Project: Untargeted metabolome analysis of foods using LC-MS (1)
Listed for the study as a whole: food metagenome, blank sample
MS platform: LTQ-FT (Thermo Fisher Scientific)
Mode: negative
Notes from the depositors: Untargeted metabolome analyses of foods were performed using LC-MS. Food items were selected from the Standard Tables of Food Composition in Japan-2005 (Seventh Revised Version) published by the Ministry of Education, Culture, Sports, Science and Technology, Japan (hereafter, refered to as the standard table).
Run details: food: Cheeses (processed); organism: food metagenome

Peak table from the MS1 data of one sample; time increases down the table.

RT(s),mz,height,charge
1513,919.465,4.0e4,1
1520,687.368,7.9e4,1
1522,499.252,3.3e4,1
1527,845.309,1.6e5,1
1527,543.290,4.4e4,1
1527,429.236,4.4e4,1
1529,973.331,1.4e5,1
1533,508.278,6.9e4,1
1535,550.191,8.8e4,-
1538,1014.539,6.0e4,1
1538,544.226,3.1e4,1
1538,720.325,2.7e4,1
1540,341.147,6.6e4,1
1540,847.407,3.6e4,1
1546,326.136,3.0e4,-
1548,646.288,4.4e4,-
1551,761.352,4.6e4,1
1551,652.239,3.5e4,1
1553,957.400,2.6e4,-
1555,936.477,3.7e4,1
1558,672.321,8.7e4,1
1558,326.136,5.0e4,1
1560,657.332,4.5e4,1
1565,1017.611,1.3e5,1
1565,799.396,2.6e4,1
1567,412.220,3.4e4,-
1569,1047.547,8.9e4,1
1574,487.216,8.1e4,-
1578,247.112,4.8e4,-
1580,412.220,5.1e4,1
1580,966.454,4.0e4,1
1580,683.266,3.2e4,1
1582,354.131,1.1e5,1
1588,886.478,1.3e5,1
1588,960.416,1.1e5,1
1588,373.173,5.9e4,-
1588,484.205,4.4e4,1
1588,789.400,2.6e4,1
1591,544.226,3.0e4,1
1591,767.250,2.7e4,1
